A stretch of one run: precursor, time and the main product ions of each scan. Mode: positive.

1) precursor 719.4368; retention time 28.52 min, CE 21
202.0778 999; 510.0785 232; 336.3205 222; 358.7811 219; 622.5416 211; 231.7591 191

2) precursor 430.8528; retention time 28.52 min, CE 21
202.0778 999; 158.9643 778; 203.0847 341; 198.8904 241; 63.0338 216

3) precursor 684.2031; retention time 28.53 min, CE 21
684.2025 999; 429.0882 311; 359.0280 306; 202.0775 247; 355.0699 210; 225.0429 70; 239.0948 70; 299.0616 61; 73.0467 51; 341.0180 44; 259.2890 42; 281.0512 37; 496.0471 37; 247.9848 33; 250.2480 32; 120.9550 32; 680.6356 32

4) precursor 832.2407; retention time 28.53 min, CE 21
832.2404 999; 355.0695 523; 202.0778 251; 299.0622 183; 239.0952 73; 429.0865 64; 221.0837 63; 281.0508 63; 356.0674 53; 359.0284 51; 493.5252 51; 415.0354 48; 309.9138 46; 145.1296 46; 151.0973 45; 100.9658 43; 231.1060 41

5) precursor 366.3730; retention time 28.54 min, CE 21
202.0780 999; 366.3726 983; 83.5821 209; 97.3336 201; 92.8439 199; 138.8075 196; 98.4024 195; 168.2317 194; 99.0109 181; 58.4297 167

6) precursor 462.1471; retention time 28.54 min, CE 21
202.0775 999; 203.0849 277; 190.8652 196; 66.0619 193; 394.9001 182; 391.7988 168; 291.7780 167

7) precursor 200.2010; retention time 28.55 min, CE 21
200.2008 999; 140.1433 345

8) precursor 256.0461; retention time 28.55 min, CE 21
256.0460 999; 194.0094 555; 202.0781 408; 119.9237 72

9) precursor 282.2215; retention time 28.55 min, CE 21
202.0776 999; 282.2221 832; 145.0465 223; 201.1896 203; 96.0845 179; 262.9262 177; 65.9902 168; 86.8765 161

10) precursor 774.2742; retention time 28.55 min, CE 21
202.0775 999; 774.2680 194; 149.8783 155; 563.8670 149; 369.1040 144; 319.1757 144; 104.8712 143; 227.0101 140; 306.0642 128

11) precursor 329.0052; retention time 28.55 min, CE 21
202.0774 999; 80.7464 197; 108.3540 192; 248.0862 182; 68.2004 181; 91.3004 172; 94.8153 165; 55.8880 163; 167.5465 162

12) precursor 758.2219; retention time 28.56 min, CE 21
758.2213 999; 299.0613 269; 415.0372 140; 281.0507 139; 429.0888 131; 503.1073 128; 355.0700 105; 221.0842 83; 359.0282 77; 341.0188 65; 239.0949 60; 149.0447 56; 295.1028 35; 225.0422 28; 344.9738 28; 167.0555 27; 227.1514 27; 575.3425 27; 363.3809 26; 352.1101 26; 416.0110 24; 475.0025 24; 122.9328 22

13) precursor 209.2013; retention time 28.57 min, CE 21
209.2011 999; 104.0763 17

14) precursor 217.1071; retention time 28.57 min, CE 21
217.1064 999; 173.0807 152; 155.0703 107; 80.9480 86; 148.9919 55; 198.1029 55; 50.0177 53; 56.9284 50; 59.0210 49; 50.0161 46

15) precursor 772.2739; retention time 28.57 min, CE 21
772.2679 999; 211.3485 950; 250.5626 931; 245.5292 816; 279.5437 772; 173.6983 754; 158.1689 748; 226.4445 745; 243.7151 719; 105.0424 693

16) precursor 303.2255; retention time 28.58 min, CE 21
102.1278 999; 61.0021 381; 133.1530 365; 51.9356 357; 63.0706 357; 139.9451 336; 197.9135 328; 111.0672 313; 259.9270 307; 211.9659 298

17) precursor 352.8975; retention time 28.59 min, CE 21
80.9479 999; 250.8488 611; 50.9693 495; 329.2036 491; 66.0130 489; 239.2144 453

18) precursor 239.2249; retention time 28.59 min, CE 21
102.1280 999; 202.0656 632; 157.1920 373; 133.0651 369

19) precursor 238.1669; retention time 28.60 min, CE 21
238.1668 999; 132.0886 147; 131.0855 144; 113.8596 66; 194.9425 66

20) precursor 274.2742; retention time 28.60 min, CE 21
274.2749 999; 174.1684 229; 63.9942 225; 63.9257 187

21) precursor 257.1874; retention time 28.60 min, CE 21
257.1877 999; 203.0856 665; 202.0656 179; 102.0784 95; 77.0970 92; 107.9537 92

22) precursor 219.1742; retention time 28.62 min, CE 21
219.1744 999; 56.4882 66; 131.2472 62; 70.8280 61; 82.8650 60; 167.1962 59; 50.4438 59; 112.5779 59; 59.8343 58; 83.5757 57; 59.1665 54; 57.2740 50

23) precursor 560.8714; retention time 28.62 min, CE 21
203.0849 999; 158.9634 230; 307.2283 179; 489.2301 175; 503.4900 172; 164.9500 161; 518.0167 153; 369.2624 150

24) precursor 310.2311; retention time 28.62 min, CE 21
310.2314 999; 207.1855 287; 125.1074 260; 54.9176 197; 190.9393 174

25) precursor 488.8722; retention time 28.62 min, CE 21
82.0837 999; 315.7348 899; 388.1891 877; 203.9554 839; 176.0441 834; 96.0620 803; 359.1398 786

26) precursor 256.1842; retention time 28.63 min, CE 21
256.1841 999; 194.0094 135; 203.0849 87; 80.8778 20; 92.1069 16; 100.0798 16; 137.8721 16; 58.0236 14; 238.3021 14

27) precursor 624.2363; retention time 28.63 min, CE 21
624.2343 999; 295.1031 540; 239.0951 378; 369.1223 369; 125.0324 338; 399.3693 321; 105.9607 312; 126.8481 307; 541.1505 299; 123.9025 266; 123.8757 240

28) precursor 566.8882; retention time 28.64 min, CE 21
452.4601 999; 111.8855 930; 536.2794 929; 72.9896 921; 109.0781 833

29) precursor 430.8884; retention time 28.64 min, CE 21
203.0858 999; 158.9641 924; 98.9844 304; 114.1557 195; 50.0714 195; 258.2303 191; 274.9678 183; 59.0902 183; 299.0222 174

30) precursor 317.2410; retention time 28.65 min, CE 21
102.1277 999; 266.8914 327; 138.9747 324; 63.0096 318; 180.1290 304; 151.0038 303

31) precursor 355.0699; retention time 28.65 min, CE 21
355.0699 999; 203.0851 631; 73.0469 222; 285.0099 198; 207.0787 109; 82.9451 108; 52.9325 106; 158.9642 105; 51.9110 97; 74.0090 95; 251.1523 92; 71.0334 90; 195.1892 86; 207.0206 85; 336.9949 85

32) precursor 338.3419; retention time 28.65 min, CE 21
338.3417 999; 198.5402 75; 144.8079 71

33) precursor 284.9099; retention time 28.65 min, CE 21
80.9480 999; 158.9179 761; 176.9851 716

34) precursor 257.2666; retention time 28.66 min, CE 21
257.2666 999; 127.0244 77; 77.0845 70; 50.9671 68; 93.9992 67; 103.1034 61

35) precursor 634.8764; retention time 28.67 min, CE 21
279.2652 999; 484.9833 859; 606.1984 848; 358.7642 825; 84.0289 794; 446.1485 765

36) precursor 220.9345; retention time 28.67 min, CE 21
203.0857 999; 90.9768 514; 160.8990 160

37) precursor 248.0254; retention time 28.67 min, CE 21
248.0254 999; 82.1116 170; 221.8460 157; 98.9494 155; 65.0535 150; 208.8385 148; 52.0244 141; 63.0674 135

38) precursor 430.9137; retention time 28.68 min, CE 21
158.9638 999; 203.0850 947; 279.6967 218; 109.9059 201; 313.9855 192; 56.8958 183; 98.9843 176

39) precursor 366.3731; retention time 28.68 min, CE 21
366.3739 999; 203.0851 849; 95.9539 172; 61.0401 160; 104.1147 153; 57.9762 151; 343.3909 144

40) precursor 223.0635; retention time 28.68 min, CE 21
203.0851 999; 223.0640 711; 134.0000 163; 144.1735 139; 85.0834 138; 117.9643 123

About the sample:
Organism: Homo sapiens; human cytomegalovirus
Mass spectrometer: Thermo Orbitrap Exploris 240
Preparation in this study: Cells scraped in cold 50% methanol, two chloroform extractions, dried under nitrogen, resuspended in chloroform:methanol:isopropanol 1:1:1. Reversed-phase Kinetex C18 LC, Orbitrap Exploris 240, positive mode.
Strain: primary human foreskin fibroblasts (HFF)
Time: 72 hours post infection
Material: cultured primary fibroblast cells
Method: positive mode, reversed phase C18
Dose: 100 ug/mL
Treatment: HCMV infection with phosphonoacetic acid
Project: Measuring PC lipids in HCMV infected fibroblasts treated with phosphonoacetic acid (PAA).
